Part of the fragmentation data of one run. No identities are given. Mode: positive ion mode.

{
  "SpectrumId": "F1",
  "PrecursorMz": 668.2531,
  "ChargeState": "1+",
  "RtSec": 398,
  "peaks": [[104.070, 999], [127.049, 63], [130.065, 31], [141.090, 44], [167.032, 30], [175.036, 50], [189.054, 150], [197.128, 30], [207.069, 103], [213.128, 46]]
}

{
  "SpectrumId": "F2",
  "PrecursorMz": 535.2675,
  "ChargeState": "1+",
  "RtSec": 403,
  "peaks": [[107.087, 572], [111.078, 814], [149.059, 674], [167.068, 675], [179.106, 999], [199.143, 621], [221.135, 583], [261.140, 649], [406.155, 559], [435.145, 769]]
}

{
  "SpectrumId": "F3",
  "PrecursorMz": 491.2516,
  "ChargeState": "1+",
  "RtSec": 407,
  "peaks": [[111.079, 298], [119.084, 215], [135.114, 224], [149.097, 202], [151.076, 234], [201.124, 274], [235.145, 245], [245.044, 226], [335.177, 252], [491.258, 999]]
}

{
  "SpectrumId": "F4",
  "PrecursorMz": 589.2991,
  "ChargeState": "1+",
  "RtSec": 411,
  "peaks": [[107.079, 238], [113.059, 999], [115.038, 526], [121.064, 224], [127.075, 955], [155.070, 632], [159.077, 230], [187.111, 204], [187.143, 222], [267.135, 203]]
}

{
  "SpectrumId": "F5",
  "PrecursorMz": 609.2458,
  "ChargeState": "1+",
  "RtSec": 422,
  "peaks": [[101.059, 556], [161.059, 999], [163.039, 521], [189.055, 565], [191.137, 504], [203.067, 702], [209.115, 536], [279.139, 518], [492.074, 503], [538.101, 475]]
}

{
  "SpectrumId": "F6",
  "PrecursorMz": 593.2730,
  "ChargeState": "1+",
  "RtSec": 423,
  "peaks": [[119.050, 999], [119.087, 574], [121.100, 452], [124.989, 522], [145.027, 621], [147.043, 533], [156.092, 618], [177.053, 886], [503.201, 926], [533.249, 891]]
}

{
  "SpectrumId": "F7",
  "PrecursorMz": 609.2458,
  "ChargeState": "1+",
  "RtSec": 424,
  "peaks": [[105.071, 838], [109.065, 704], [137.095, 584], [149.094, 849], [171.114, 553], [177.053, 658], [205.090, 672], [241.157, 640], [280.098, 999], [499.252, 540]]
}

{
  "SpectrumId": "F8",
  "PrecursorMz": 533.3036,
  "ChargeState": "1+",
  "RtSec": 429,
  "peaks": [[105.067, 691], [118.075, 635], [119.050, 633], [121.101, 999], [173.094, 924], [229.154, 631], [279.173, 590], [297.140, 621], [367.222, 562], [533.306, 752]]
}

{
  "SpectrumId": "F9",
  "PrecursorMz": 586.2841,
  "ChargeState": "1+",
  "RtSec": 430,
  "peaks": [[115.039, 299], [125.096, 235], [151.038, 999], [159.082, 242], [165.055, 436], [173.060, 200], [209.115, 209], [217.049, 221], [307.151, 194], [435.261, 187]]
}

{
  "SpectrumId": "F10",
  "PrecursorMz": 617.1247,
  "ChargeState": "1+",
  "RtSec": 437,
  "peaks": [[104.104, 621], [111.081, 694], [151.096, 508], [185.129, 622], [189.129, 573], [247.130, 744], [347.094, 533], [351.028, 999], [361.198, 472], [363.178, 677]]
}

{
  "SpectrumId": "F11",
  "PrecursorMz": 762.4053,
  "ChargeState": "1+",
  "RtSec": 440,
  "peaks": [[126.092, 527], [147.041, 149], [154.086, 992], [364.062, 106], [399.205, 296], [417.216, 269], [560.272, 384], [609.336, 97], [713.351, 999], [762.405, 565]]
}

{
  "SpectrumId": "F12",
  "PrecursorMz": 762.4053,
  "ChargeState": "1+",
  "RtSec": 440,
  "peaks": [[126.091, 515], [154.086, 750], [181.050, 62], [235.060, 65], [417.214, 112], [466.265, 75], [560.274, 189], [713.351, 999], [731.362, 77], [762.402, 457]]
}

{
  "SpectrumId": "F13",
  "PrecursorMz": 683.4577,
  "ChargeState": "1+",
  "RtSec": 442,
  "peaks": [[133.061, 37], [195.086, 397], [207.121, 57], [235.117, 531], [299.183, 52], [317.195, 825], [335.206, 606], [353.217, 999]]
}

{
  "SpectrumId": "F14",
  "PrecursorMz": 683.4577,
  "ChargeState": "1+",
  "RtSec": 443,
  "peaks": [[101.060, 78], [133.061, 173], [179.090, 84], [195.087, 330], [207.121, 134], [233.113, 100], [235.117, 626], [317.195, 980], [335.206, 707], [353.219, 999]]
}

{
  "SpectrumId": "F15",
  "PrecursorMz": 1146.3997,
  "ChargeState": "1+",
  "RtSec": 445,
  "peaks": [[123.044, 132], [147.044, 370], [161.059, 82], [175.038, 500], [179.070, 202], [189.054, 488], [193.049, 266], [207.064, 999], [225.075, 682], [241.121, 266]]
}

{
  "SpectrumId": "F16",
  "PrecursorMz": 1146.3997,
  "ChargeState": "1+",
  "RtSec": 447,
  "peaks": [[123.044, 139], [147.044, 176], [161.059, 82], [175.039, 292], [189.054, 362], [193.049, 190], [207.065, 897], [225.076, 999], [241.121, 675], [303.066, 71]]
}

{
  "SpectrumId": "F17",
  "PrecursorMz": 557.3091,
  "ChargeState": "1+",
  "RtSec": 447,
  "peaks": [[137.061, 438], [139.073, 532], [145.101, 409], [149.094, 399], [154.074, 356], [187.077, 367], [205.120, 356], [239.142, 309], [297.149, 330], [557.307, 999]]
}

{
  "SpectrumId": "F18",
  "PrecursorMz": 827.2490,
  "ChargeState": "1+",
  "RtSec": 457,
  "peaks": [[151.097, 684], [177.052, 738], [199.036, 524], [201.051, 511], [215.030, 470], [229.046, 999], [247.056, 513], [443.094, 996], [616.228, 511], [661.261, 464]]
}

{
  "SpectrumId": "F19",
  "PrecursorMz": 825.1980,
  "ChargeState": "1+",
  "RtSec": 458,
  "peaks": [[109.065, 157], [119.087, 130], [151.073, 142], [345.203, 87], [353.220, 90], [441.075, 999], [523.142, 126], [538.926, 82], [647.131, 177], [807.415, 80]]
}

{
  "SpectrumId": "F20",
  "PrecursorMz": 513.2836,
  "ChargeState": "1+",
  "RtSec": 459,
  "peaks": [[107.084, 773], [109.101, 779], [119.084, 754], [135.078, 775], [139.076, 693], [151.113, 693], [157.100, 999], [159.079, 815], [175.075, 599], [313.179, 735]]
}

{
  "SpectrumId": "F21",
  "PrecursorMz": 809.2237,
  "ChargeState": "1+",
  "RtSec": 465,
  "peaks": [[117.071, 53], [189.054, 999], [203.051, 33], [211.037, 67], [219.064, 71], [263.053, 117], [391.099, 166], [425.103, 44], [451.103, 31], [631.161, 90]]
}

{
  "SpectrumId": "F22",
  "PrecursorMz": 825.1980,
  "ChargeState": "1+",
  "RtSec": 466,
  "peaks": [[121.099, 129], [144.100, 150], [175.038, 120], [189.054, 999], [279.023, 277], [383.064, 132], [383.221, 139], [407.067, 200], [523.142, 204], [647.135, 268]]
}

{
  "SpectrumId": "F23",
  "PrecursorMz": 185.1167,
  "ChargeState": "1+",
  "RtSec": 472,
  "peaks": [[115.062, 44], [121.063, 161], [127.053, 373], [128.062, 999], [129.063, 220], [141.070, 375], [154.076, 116], [155.083, 430]]
}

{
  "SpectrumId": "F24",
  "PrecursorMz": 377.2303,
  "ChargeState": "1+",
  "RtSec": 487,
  "peaks": [[107.085, 999], [109.063, 295], [119.084, 221], [123.078, 327], [123.996, 194], [125.096, 574], [143.085, 233], [157.099, 250], [166.078, 252], [169.103, 298]]
}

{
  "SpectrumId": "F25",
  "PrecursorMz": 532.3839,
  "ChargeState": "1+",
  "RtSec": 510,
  "peaks": [[119.085, 71], [131.071, 145], [137.095, 66], [161.134, 56], [162.112, 56], [165.091, 58], [184.072, 57], [236.148, 999], [242.119, 59], [532.379, 224]]
}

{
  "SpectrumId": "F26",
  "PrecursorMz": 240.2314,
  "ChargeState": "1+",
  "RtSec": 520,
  "peaks": [[105.033, 195], [128.060, 275], [140.060, 216], [141.070, 142], [152.060, 201], [153.064, 187], [165.068, 295], [166.072, 999], [194.070, 152], [222.062, 144]]
}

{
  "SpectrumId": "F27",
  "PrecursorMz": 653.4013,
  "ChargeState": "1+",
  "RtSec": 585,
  "peaks": [[153.056, 54], [153.138, 76], [159.080, 58], [181.133, 686], [185.128, 108], [206.032, 87], [209.128, 999], [294.215, 84], [322.211, 614], [393.249, 171]]
}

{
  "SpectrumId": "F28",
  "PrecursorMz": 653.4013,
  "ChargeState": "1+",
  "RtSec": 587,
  "peaks": [[111.079, 196], [120.079, 120], [125.096, 67], [181.133, 999], [191.108, 80], [194.124, 64], [209.129, 940], [211.145, 141], [322.212, 711], [393.246, 62]]
}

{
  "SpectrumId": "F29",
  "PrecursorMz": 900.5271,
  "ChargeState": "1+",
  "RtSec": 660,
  "peaks": [[104.106, 238], [165.090, 285], [185.091, 335], [203.100, 440], [254.110, 255], [290.134, 748], [322.273, 999], [409.305, 541], [639.326, 241], [799.476, 256]]
}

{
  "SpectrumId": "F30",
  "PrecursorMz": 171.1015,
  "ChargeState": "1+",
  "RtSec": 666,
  "peaks": [[115.053, 481], [127.053, 655], [128.061, 350], [141.067, 999], [151.054, 143], [155.083, 53]]
}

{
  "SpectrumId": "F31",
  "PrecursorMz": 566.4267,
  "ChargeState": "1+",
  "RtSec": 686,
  "peaks": [[107.084, 61], [150.061, 46], [154.159, 193], [199.179, 939], [220.130, 48], [227.175, 999], [267.243, 154], [280.260, 44], [295.237, 72], [322.250, 55]]
}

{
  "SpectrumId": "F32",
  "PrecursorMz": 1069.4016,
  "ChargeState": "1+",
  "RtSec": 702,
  "peaks": [[145.102, 29], [149.131, 40], [165.090, 125], [269.224, 28], [303.050, 52], [331.190, 29], [421.110, 34], [463.159, 26], [783.355, 208], [1069.400, 999]]
}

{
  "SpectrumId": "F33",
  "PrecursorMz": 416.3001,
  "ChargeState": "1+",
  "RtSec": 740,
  "peaks": [[101.059, 898], [109.100, 340], [110.067, 160], [111.042, 999], [114.053, 227], [121.062, 346], [121.102, 288], [122.071, 186], [149.131, 162], [162.137, 157]]
}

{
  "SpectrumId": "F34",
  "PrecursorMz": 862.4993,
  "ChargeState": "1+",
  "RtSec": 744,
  "peaks": [[127.039, 108], [145.048, 330], [163.062, 198], [204.145, 77], [267.267, 317], [285.277, 76], [341.304, 999], [359.312, 110], [411.308, 114], [429.323, 82]]
}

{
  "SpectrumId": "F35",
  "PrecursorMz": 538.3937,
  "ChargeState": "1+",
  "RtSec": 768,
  "peaks": [[104.106, 609], [107.049, 203], [107.085, 329], [109.062, 197], [135.115, 262], [157.100, 226], [166.060, 335], [184.072, 999], [187.109, 201], [316.190, 209]]
}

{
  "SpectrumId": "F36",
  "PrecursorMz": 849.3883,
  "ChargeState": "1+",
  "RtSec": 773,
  "peaks": [[109.026, 52], [109.101, 115], [123.078, 42], [131.083, 47], [145.048, 48], [165.128, 38], [239.235, 130], [287.054, 999], [383.280, 62], [465.094, 31]]
}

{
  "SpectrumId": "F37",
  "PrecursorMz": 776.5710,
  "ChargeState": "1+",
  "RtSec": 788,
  "peaks": [[111.114, 81], [113.131, 143], [117.091, 177], [127.146, 80], [131.067, 81], [133.085, 999], [135.078, 72], [147.116, 104], [166.135, 89], [177.126, 77]]
}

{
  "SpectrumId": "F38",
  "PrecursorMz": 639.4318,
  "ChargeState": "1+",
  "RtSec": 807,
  "peaks": [[100.112, 999], [105.069, 45], [107.085, 89], [228.158, 88], [285.218, 42], [299.231, 153], [327.227, 204], [479.210, 55], [579.260, 99], [610.234, 42]]
}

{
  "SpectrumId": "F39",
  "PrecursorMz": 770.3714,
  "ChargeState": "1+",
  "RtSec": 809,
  "peaks": [[123.080, 387], [133.101, 495], [134.096, 461], [135.080, 590], [316.050, 390], [344.066, 430], [422.254, 353], [510.478, 357], [752.370, 359], [770.370, 999]]
}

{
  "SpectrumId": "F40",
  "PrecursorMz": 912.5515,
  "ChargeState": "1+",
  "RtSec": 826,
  "peaks": [[105.070, 87], [111.044, 270], [129.053, 130], [173.153, 999], [229.143, 167], [249.109, 66], [279.144, 112], [375.199, 134], [393.206, 96], [489.264, 124]]
}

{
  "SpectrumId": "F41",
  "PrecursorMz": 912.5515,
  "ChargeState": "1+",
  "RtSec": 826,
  "peaks": [[111.044, 301], [129.053, 202], [173.153, 999], [207.085, 103], [229.141, 435], [279.139, 222], [343.210, 124], [489.268, 113], [603.332, 170], [717.401, 101]]
}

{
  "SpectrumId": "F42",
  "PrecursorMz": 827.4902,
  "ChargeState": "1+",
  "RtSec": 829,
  "peaks": [[109.098, 35], [123.078, 32], [165.126, 68], [173.130, 46], [215.137, 43], [221.152, 40], [309.160, 53], [519.288, 121], [549.261, 131], [827.488, 999]]
}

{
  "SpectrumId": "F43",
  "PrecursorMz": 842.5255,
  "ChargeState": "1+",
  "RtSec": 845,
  "peaks": [[105.091, 176], [125.096, 128], [155.070, 633], [241.144, 334], [309.203, 95], [327.216, 999], [481.278, 568], [567.355, 238], [721.415, 121], [842.530, 143]]
}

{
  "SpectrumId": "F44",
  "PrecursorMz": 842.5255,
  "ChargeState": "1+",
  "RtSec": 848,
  "peaks": [[109.064, 160], [155.071, 714], [223.134, 172], [241.142, 736], [251.175, 164], [327.215, 999], [481.280, 305], [567.350, 321], [721.413, 145], [842.527, 176]]
}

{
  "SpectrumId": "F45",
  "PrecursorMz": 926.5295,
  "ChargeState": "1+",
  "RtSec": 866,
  "peaks": [[111.044, 171], [124.116, 117], [129.091, 229], [147.062, 100], [157.083, 116], [173.152, 999], [189.075, 117], [201.148, 75], [229.141, 183], [283.231, 69]]
}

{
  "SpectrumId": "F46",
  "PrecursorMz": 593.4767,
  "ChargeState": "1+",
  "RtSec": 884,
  "peaks": [[432.193, 43], [433.237, 38], [459.213, 38], [460.224, 164], [461.231, 119], [492.250, 58], [505.223, 122], [533.254, 999], [534.257, 48], [565.278, 39]]
}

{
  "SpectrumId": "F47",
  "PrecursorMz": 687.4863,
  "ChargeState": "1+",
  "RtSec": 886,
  "peaks": [[121.100, 286], [129.127, 263], [145.099, 276], [147.065, 287], [157.100, 305], [159.114, 298], [231.176, 204], [249.184, 188], [353.232, 495], [687.478, 999]]
}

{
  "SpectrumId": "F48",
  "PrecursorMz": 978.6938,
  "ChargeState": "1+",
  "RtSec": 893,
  "peaks": [[100.112, 999], [156.102, 143], [241.193, 113], [298.212, 96], [328.222, 107], [337.246, 66], [368.289, 412], [425.310, 126], [568.405, 295], [665.490, 75]]
}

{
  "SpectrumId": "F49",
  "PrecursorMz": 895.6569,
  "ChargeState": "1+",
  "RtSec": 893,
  "peaks": [[183.148, 248], [211.143, 583], [271.165, 102], [288.192, 90], [296.195, 999], [365.278, 323], [424.253, 261], [478.363, 180], [563.414, 188], [583.380, 329]]
}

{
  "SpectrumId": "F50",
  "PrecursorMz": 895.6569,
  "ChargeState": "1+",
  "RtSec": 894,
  "peaks": [[183.149, 295], [211.144, 837], [240.230, 141], [270.181, 164], [296.196, 999], [365.278, 521], [424.254, 405], [478.362, 329], [563.420, 155], [583.380, 657]]
}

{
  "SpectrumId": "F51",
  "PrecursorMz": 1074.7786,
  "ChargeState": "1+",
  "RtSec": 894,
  "peaks": [[107.085, 199], [111.044, 396], [143.069, 362], [149.133, 100], [151.074, 101], [165.090, 95], [221.116, 136], [622.553, 136], [654.578, 999], [1074.774, 945]]
}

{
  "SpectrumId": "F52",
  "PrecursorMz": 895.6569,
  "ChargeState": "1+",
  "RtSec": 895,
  "peaks": [[192.113, 62], [211.144, 636], [270.179, 190], [296.196, 999], [356.215, 67], [365.278, 239], [424.254, 268], [478.363, 183], [563.417, 81], [583.378, 364]]
}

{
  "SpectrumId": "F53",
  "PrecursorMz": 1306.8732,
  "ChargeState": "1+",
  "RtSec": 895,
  "peaks": [[123.078, 83], [143.081, 77], [175.096, 143], [359.256, 79], [371.207, 102], [484.409, 62], [622.551, 170], [654.575, 322], [1000.730, 105], [1306.868, 999]]
}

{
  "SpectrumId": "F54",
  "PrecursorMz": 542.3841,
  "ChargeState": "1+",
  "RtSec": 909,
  "peaks": [[102.091, 999], [109.065, 282], [121.067, 270], [121.100, 574], [127.072, 736], [129.071, 214], [135.111, 338], [147.080, 300], [160.122, 273], [232.142, 290]]
}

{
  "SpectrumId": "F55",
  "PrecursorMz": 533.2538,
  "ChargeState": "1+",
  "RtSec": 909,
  "peaks": [[103.084, 60], [123.116, 78], [153.091, 65], [460.411, 70], [461.267, 298], [474.238, 178], [497.360, 67], [500.218, 63], [505.258, 232], [533.252, 999]]
}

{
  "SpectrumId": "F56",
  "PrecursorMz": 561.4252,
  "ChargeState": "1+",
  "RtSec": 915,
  "peaks": [[107.081, 32], [123.117, 451], [133.062, 41], [133.101, 41], [135.078, 56], [165.090, 999], [177.128, 56], [207.099, 36], [235.146, 30], [488.446, 128]]
}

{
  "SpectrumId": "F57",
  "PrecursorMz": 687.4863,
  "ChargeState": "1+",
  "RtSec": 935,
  "peaks": [[145.075, 98], [161.133, 145], [351.218, 143], [407.237, 99], [409.254, 204], [461.336, 163], [544.413, 101], [574.418, 999], [657.487, 112], [687.493, 818]]
}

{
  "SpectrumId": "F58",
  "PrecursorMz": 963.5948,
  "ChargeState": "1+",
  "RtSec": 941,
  "peaks": [[159.092, 524], [207.134, 251], [451.333, 761], [452.195, 365], [469.340, 999], [614.391, 660], [632.405, 361], [683.284, 239], [890.583, 276], [935.605, 261]]
}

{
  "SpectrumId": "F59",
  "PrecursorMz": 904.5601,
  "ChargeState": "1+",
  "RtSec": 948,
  "peaks": [[127.039, 95], [137.131, 70], [145.049, 505], [157.101, 90], [163.060, 999], [247.241, 68], [383.368, 255], [593.273, 178], [594.269, 140], [674.870, 75]]
}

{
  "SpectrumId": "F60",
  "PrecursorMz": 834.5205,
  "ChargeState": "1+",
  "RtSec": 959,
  "peaks": [[166.091, 72], [173.153, 999], [201.778, 60], [219.159, 205], [220.104, 72], [229.141, 482], [247.153, 92], [263.143, 60], [343.209, 238], [446.293, 65]]
}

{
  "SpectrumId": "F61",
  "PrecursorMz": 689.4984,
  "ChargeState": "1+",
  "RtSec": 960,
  "peaks": [[111.078, 174], [125.096, 268], [133.100, 146], [153.088, 115], [227.161, 179], [297.217, 103], [351.210, 200], [381.124, 150], [671.435, 129], [689.495, 999]]
}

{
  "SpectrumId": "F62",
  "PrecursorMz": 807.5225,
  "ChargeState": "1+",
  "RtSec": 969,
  "peaks": [[109.099, 202], [121.100, 242], [127.111, 205], [153.126, 193], [275.201, 173], [279.138, 125], [351.251, 150], [485.139, 125], [551.276, 390], [807.521, 999]]
}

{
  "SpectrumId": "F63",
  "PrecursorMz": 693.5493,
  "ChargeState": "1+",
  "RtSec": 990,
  "peaks": [[107.084, 404], [132.101, 545], [135.114, 394], [155.118, 552], [199.180, 907], [245.184, 683], [277.137, 549], [292.297, 421], [395.183, 455], [421.379, 999]]
}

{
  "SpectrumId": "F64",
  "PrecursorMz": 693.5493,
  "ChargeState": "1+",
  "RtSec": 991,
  "peaks": [[155.118, 246], [189.087, 316], [199.148, 224], [199.178, 553], [200.164, 253], [201.123, 249], [245.184, 313], [421.380, 999], [647.474, 250], [675.445, 236]]
}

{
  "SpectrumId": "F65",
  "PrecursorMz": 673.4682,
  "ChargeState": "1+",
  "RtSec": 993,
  "peaks": [[107.085, 135], [173.129, 68], [185.129, 72], [267.157, 80], [283.149, 67], [335.184, 237], [373.182, 91], [391.212, 76], [395.182, 99], [673.461, 999]]
}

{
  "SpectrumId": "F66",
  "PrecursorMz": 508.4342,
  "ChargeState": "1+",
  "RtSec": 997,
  "peaks": [[109.063, 181], [121.103, 294], [125.096, 275], [132.091, 274], [139.076, 999], [149.131, 330], [177.092, 210], [185.129, 204], [201.087, 175], [347.339, 257]]
}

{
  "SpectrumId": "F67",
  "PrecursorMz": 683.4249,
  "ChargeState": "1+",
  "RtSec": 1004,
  "peaks": [[105.069, 189], [119.090, 180], [253.096, 182], [266.068, 200], [299.096, 172], [309.086, 999], [311.102, 543], [337.081, 557], [355.092, 761], [405.127, 362]]
}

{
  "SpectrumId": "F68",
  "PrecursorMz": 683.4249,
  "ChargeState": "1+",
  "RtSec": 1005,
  "peaks": [[159.113, 202], [167.107, 195], [297.088, 421], [309.087, 953], [327.101, 244], [337.086, 171], [355.090, 999], [357.183, 261], [365.296, 192], [373.098, 226]]
}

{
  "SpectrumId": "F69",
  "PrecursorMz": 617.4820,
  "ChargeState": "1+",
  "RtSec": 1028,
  "peaks": [[107.085, 297], [109.099, 604], [121.099, 406], [123.115, 316], [137.058, 999], [157.100, 674], [163.150, 413], [241.195, 211], [287.196, 400], [339.293, 196]]
}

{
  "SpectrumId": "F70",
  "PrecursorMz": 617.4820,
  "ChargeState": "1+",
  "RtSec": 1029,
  "peaks": [[109.100, 999], [119.084, 478], [121.100, 333], [131.087, 304], [137.058, 862], [139.110, 230], [231.175, 245], [237.224, 290], [285.162, 274], [315.268, 364]]
}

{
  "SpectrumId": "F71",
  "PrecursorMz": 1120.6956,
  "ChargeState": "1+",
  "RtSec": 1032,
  "peaks": [[127.041, 423], [135.114, 386], [145.052, 264], [163.058, 429], [187.133, 394], [263.244, 341], [337.272, 999], [339.291, 281], [391.207, 378], [599.504, 491]]
}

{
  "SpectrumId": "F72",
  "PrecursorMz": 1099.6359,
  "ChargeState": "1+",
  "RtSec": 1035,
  "peaks": [[119.084, 236], [135.114, 180], [260.165, 173], [458.310, 30], [459.254, 87], [467.362, 36], [481.306, 98], [943.609, 43], [1099.636, 999]]
}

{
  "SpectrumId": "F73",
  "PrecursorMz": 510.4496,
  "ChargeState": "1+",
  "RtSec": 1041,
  "peaks": [[107.085, 155], [109.101, 999], [127.111, 131], [137.095, 87], [197.115, 119], [214.083, 32], [347.126, 37], [388.162, 44]]
}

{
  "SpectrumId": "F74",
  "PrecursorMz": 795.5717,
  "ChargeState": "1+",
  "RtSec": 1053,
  "peaks": [[108.089, 571], [129.055, 730], [227.129, 623], [233.224, 522], [273.180, 509], [336.262, 787], [338.275, 470], [339.281, 999], [559.463, 452], [627.494, 646]]
}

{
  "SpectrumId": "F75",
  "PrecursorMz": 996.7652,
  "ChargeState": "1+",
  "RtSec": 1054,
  "peaks": [[121.064, 834], [125.093, 493], [130.047, 286], [139.112, 242], [149.093, 343], [187.133, 254], [277.217, 999], [279.196, 305], [351.254, 662], [553.278, 259]]
}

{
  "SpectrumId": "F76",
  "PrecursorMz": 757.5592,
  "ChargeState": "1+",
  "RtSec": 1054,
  "peaks": [[107.049, 200], [157.100, 169], [171.114, 253], [227.108, 334], [251.151, 143], [273.181, 264], [429.370, 542], [481.317, 136], [597.339, 201], [757.562, 999]]
}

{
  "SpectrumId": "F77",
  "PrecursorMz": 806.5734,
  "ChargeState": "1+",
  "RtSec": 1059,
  "peaks": [[123.116, 93], [141.091, 61], [163.112, 146], [165.090, 67], [189.132, 62], [264.148, 82], [305.198, 77], [328.319, 99], [495.281, 133], [806.572, 999]]
}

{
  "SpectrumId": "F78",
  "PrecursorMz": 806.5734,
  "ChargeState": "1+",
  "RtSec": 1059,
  "peaks": [[215.182, 150], [287.154, 59], [524.292, 41], [659.471, 61], [771.523, 139], [806.573, 999]]
}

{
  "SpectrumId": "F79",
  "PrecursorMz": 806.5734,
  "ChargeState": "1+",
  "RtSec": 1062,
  "peaks": [[147.116, 154], [180.083, 178], [219.066, 60], [244.032, 96], [278.117, 182], [326.211, 147], [337.195, 58], [351.267, 104], [524.284, 63], [806.570, 999]]
}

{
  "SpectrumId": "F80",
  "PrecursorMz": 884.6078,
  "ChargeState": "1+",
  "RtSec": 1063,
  "peaks": [[111.042, 193], [127.037, 999], [145.047, 153], [207.140, 167], [253.155, 135], [263.234, 284], [371.267, 166], [429.378, 130], [469.400, 181], [601.354, 134]]
}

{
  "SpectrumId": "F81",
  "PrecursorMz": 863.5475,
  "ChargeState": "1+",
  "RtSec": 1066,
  "peaks": [[133.099, 293], [137.066, 264], [275.161, 334], [383.111, 266], [423.278, 524], [441.276, 513], [445.249, 261], [463.264, 481], [651.500, 266], [863.544, 999]]
}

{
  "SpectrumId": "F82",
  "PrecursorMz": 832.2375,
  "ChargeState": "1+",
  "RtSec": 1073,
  "peaks": [[121.099, 289], [135.079, 135], [147.064, 263], [221.082, 725], [281.047, 999], [301.248, 222], [341.019, 251], [355.069, 733], [435.339, 151], [795.590, 234]]
}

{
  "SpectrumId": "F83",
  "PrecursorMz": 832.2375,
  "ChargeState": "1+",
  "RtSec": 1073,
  "peaks": [[121.099, 208], [127.111, 177], [133.100, 165], [147.066, 526], [149.131, 522], [221.085, 999], [266.999, 682], [281.049, 338], [341.023, 218], [355.068, 944]]
}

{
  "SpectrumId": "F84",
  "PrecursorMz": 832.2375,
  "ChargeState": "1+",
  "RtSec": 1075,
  "peaks": [[125.093, 207], [147.066, 862], [189.129, 237], [207.034, 234], [221.081, 585], [266.999, 329], [281.050, 999], [297.182, 236], [355.068, 650], [533.339, 207]]
}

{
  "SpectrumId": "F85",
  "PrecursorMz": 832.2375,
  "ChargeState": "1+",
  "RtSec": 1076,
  "peaks": [[147.064, 218], [177.090, 288], [221.081, 815], [266.999, 305], [281.053, 514], [295.100, 233], [355.070, 999], [393.349, 168], [651.571, 247], [795.561, 156]]
}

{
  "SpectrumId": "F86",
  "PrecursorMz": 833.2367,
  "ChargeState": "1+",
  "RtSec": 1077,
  "peaks": [[185.058, 178], [207.030, 177], [221.081, 394], [281.048, 999], [282.046, 217], [355.070, 428], [356.066, 997], [400.982, 204], [554.390, 200], [583.367, 198]]
}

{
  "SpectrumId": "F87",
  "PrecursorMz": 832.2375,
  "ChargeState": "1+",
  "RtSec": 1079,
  "peaks": [[139.075, 363], [175.112, 251], [212.120, 146], [221.085, 222], [266.993, 241], [281.049, 684], [355.068, 999], [362.291, 84], [537.308, 168], [613.475, 177]]
}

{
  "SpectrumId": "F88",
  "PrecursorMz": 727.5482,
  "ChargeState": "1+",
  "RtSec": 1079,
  "peaks": [[133.098, 105], [207.115, 110], [299.086, 155], [321.238, 210], [403.277, 164], [425.300, 142], [459.273, 264], [681.532, 120], [709.530, 142], [727.548, 999]]
}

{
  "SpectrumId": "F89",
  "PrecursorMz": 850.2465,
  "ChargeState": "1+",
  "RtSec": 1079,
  "peaks": [[135.114, 214], [170.107, 146], [249.144, 159], [267.000, 539], [281.052, 471], [341.016, 556], [355.068, 999], [369.122, 124], [415.039, 188], [420.327, 151]]
}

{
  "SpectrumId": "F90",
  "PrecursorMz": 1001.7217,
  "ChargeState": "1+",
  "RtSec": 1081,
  "peaks": [[135.046, 65], [249.108, 88], [291.193, 97], [311.183, 70], [344.267, 118], [353.233, 69], [661.545, 71], [689.496, 75], [703.472, 155], [1001.725, 999]]
}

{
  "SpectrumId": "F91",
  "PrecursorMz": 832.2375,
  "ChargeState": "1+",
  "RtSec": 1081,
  "peaks": [[149.134, 322], [159.116, 310], [173.095, 616], [185.077, 326], [191.179, 388], [221.085, 493], [281.052, 997], [341.014, 999], [355.070, 304], [518.419, 335]]
}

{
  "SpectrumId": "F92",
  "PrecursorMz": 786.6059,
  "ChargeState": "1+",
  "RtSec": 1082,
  "peaks": [[109.098, 284], [113.096, 199], [119.084, 172], [121.102, 373], [139.111, 237], [184.072, 415], [324.319, 533], [336.263, 189], [574.485, 164], [578.550, 999]]
}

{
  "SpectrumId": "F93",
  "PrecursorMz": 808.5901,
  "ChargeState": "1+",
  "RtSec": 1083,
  "peaks": [[158.116, 200], [165.090, 178], [197.134, 47], [271.093, 96], [498.317, 156], [522.315, 172], [808.589, 999]]
}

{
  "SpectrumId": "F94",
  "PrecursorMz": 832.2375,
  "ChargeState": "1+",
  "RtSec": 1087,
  "peaks": [[109.100, 381], [113.095, 288], [167.108, 440], [207.030, 262], [266.995, 359], [281.053, 999], [341.018, 411], [355.068, 939], [417.366, 444], [429.087, 319]]
}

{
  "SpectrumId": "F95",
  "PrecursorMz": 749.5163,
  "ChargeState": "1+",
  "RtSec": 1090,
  "peaks": [[184.073, 312], [215.177, 263], [217.156, 127], [223.168, 157], [244.227, 162], [329.250, 235], [469.279, 722], [493.321, 216], [521.311, 279], [749.513, 999]]
}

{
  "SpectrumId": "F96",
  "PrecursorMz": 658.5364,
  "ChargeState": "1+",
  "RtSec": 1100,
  "peaks": [[139.110, 108], [145.100, 103], [163.114, 162], [165.091, 999], [181.118, 356], [195.135, 140], [219.141, 127], [243.098, 230], [254.113, 118], [398.349, 95]]
}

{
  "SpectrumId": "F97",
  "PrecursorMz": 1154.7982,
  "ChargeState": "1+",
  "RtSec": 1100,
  "peaks": [[102.090, 107], [110.058, 186], [263.127, 68], [301.224, 30], [446.333, 17], [1154.796, 999]]
}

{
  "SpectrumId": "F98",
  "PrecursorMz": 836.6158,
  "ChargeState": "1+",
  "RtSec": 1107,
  "peaks": [[107.048, 267], [109.026, 184], [147.116, 192], [163.110, 130], [221.084, 57], [316.092, 248], [379.303, 83], [460.374, 127], [551.284, 60], [836.614, 999]]
}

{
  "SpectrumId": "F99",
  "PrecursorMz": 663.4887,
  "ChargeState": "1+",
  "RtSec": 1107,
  "peaks": [[128.032, 124], [252.140, 232], [347.216, 189], [383.139, 218], [403.256, 151], [421.263, 221], [439.205, 258], [495.264, 999], [576.456, 433], [663.490, 807]]
}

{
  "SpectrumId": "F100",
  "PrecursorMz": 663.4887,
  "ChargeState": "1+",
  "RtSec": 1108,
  "peaks": [[111.079, 183], [129.104, 151], [286.223, 180], [421.260, 316], [439.205, 415], [495.260, 999], [504.285, 90], [576.461, 206], [607.387, 307], [663.485, 282]]
}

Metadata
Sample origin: Oldenlandia diffusa
Mass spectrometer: 6545 Q-TOF LC/MS
Preparation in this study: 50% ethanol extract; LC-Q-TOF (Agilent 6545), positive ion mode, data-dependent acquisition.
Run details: extract: 50% ethanol; material: herbal medicine (traditional Chinese medicine) extract
Title: TCM BHSSC 50% EtOH extract Positive ion data
